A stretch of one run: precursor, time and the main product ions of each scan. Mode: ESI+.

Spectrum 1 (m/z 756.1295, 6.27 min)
(184.074 999)

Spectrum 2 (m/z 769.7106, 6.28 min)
(184.074 78); (579.535 117); (580.539 999); (752.553 71); (760.579 141)

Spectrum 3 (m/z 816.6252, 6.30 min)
(184.074 227); (758.571 999); (811.597 39); (812.600 660); (816.617 209)

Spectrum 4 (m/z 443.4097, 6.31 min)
(71.087 41); (161.130 58); (175.152 48); (189.165 40); (233.231 45); (243.204 31); (243.213 81); (271.247 43); (273.266 54); (333.356 60); (345.210 97); (351.374 49); (369.376 56); (383.331 215); (383.370 999); (425.238 40); (425.400 578); (443.405 76)

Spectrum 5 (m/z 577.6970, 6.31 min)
(175.145 106); (243.209 42); (271.246 59); (333.354 157); (383.370 999); (425.376 106); (425.405 823); (443.411 167)

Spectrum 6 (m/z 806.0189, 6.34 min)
(184.075 999); (522.356 35); (601.522 31); (622.487 38); (623.503 55); (747.496 67); (784.586 391); (785.589 51)

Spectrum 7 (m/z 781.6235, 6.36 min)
(184.074 175); (576.510 41); (579.537 999); (598.489 115); (722.483 117); (746.567 155); (768.558 133); (773.535 242); (773.587 162)

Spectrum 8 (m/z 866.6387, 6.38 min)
(184.075 136); (808.587 999); (858.603 354); (866.640 171)

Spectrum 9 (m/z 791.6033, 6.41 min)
(184.074 599); (185.077 64); (650.524 243); (782.572 999)

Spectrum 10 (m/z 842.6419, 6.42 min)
(184.074 130); (784.587 999); (791.579 136); (842.639 218)

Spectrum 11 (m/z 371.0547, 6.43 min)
(116.970 106); (134.979 51); (184.858 63); (192.898 50); (195.036 999); (217.019 789); (217.103 30); (268.951 118); (295.004 53); (310.994 99); (329.006 293); (371.056 576)

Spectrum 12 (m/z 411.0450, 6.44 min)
(195.037 324); (217.019 999); (268.950 43); (311.004 53); (329.011 78); (371.056 289); (411.048 76)

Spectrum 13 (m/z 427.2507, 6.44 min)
(164.987 67); (165.091 68); (179.001 114); (180.982 75); (194.997 76); (195.037 155); (196.976 32); (197.011 34); (210.988 41); (213.006 70); (214.988 69); (217.019 818); (229.004 71); (247.066 62); (265.074 33); (279.087 38); (281.068 40); (310.994 37); (329.007 48); (329.142 26); (343.202 33); (353.050 29); (371.056 213); (411.046 79); (427.253 999)

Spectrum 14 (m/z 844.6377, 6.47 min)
(184.073 131); (785.592 127); (786.591 971); (796.586 999); (803.608 60); (844.648 226)

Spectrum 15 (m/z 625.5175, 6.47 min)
(575.306 300); (605.316 999); (625.521 208)

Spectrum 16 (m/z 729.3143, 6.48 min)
(184.074 361); (575.307 53); (593.516 76); (605.322 187); (625.523 69); (718.577 999)

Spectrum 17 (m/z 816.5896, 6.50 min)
(184.074 237); (611.502 14); (675.536 23); (735.500 17); (758.570 209); (772.583 20); (792.589 237); (794.591 376); (816.593 999)

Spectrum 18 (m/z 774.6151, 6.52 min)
(184.074 913); (185.077 248); (186.078 99); (364.261 63); (385.276 216); (570.523 216); (580.535 42); (607.512 63); (694.515 367); (748.529 491); (753.589 999); (772.139 41)

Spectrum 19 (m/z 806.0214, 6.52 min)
(184.074 202); (185.077 44); (748.526 34); (753.590 63); (774.594 999)

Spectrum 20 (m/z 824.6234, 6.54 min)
(184.074 220); (635.502 77); (759.497 72); (766.575 175); (818.603 999)

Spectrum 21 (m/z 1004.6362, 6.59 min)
(184.073 131); (797.591 36); (810.601 999); (860.616 558); (1004.629 348)

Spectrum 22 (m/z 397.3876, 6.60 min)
(147.116 107); (161.132 92); (217.018 999); (257.229 35); (397.383 459)

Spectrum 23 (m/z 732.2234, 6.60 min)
(184.073 525); (185.078 43); (217.018 999); (397.386 208); (411.046 111)

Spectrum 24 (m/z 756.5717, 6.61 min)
(184.073 33); (573.484 32); (609.525 999); (697.477 53); (736.576 171); (750.545 740)

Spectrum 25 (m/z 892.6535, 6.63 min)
(184.073 76); (673.513 197); (768.588 62); (797.515 151); (798.601 53); (822.603 960); (834.606 343); (856.584 999); (892.642 45)

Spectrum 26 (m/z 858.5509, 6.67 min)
(184.074 51); (478.330 53); (504.348 50); (577.522 93); (581.543 36); (602.312 59); (625.519 473); (674.527 39); (675.524 103); (707.517 37); (760.585 37); (766.574 999); (798.534 151); (799.520 147)

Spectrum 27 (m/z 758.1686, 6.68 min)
(184.073 241); (361.275 423); (364.262 241); (484.277 32); (583.507 119); (724.530 999)

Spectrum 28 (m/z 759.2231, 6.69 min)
(184.073 910); (185.077 61); (361.276 318); (364.264 171); (484.284 40); (583.512 107); (706.523 37); (724.529 999); (756.186 41); (757.632 61)

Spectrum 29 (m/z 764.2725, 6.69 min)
(184.074 999); (185.077 275); (186.078 68); (579.536 98); (761.591 343)

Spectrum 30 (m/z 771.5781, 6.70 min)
(184.074 455); (185.077 111); (186.078 57); (579.535 149); (760.587 82); (761.591 153); (763.598 360); (764.599 999)

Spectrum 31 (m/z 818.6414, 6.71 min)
(184.074 285); (760.587 999); (794.609 494)

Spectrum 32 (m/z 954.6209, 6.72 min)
(184.073 102); (760.586 999); (787.607 60); (845.666 68); (954.615 248)

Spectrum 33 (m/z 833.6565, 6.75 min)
(146.982 41); (184.073 105); (628.539 82); (649.519 156); (650.521 941); (773.509 115); (774.514 999); (783.575 232); (810.603 63); (830.951 62); (831.577 52)

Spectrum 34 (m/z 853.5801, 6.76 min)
(649.516 35); (650.521 212); (774.514 205); (833.589 999)

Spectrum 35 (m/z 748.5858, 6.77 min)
(184.073 156); (264.268 253); (530.534 77); (548.543 33); (710.593 999); (748.583 491)

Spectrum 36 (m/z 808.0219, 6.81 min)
(184.072 471); (265.253 44); (577.516 999); (577.562 47); (603.535 111); (718.555 899); (718.604 44); (786.560 34); (786.603 80); (786.630 59); (787.598 212)

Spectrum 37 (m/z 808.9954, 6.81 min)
(146.982 136); (184.073 999); (185.078 45); (465.245 46); (577.521 944); (603.539 160); (625.515 636); (718.535 311); (718.568 589); (749.508 994); (786.573 60); (786.602 180); (787.613 215); (788.601 97); (806.033 98)

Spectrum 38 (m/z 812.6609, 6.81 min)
(184.073 999); (185.076 460); (186.078 226); (808.586 98); (810.041 154)

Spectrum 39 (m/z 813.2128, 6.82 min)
(184.074 999); (185.077 282); (186.078 124)

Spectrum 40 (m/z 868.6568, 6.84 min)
(184.073 141); (810.604 999); (814.617 207); (868.655 165)

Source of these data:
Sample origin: Mus musculus
This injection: time: 10.4 months of age; method: QTOF positive mode; treatment: western diet (maternal); material: plasma
Title: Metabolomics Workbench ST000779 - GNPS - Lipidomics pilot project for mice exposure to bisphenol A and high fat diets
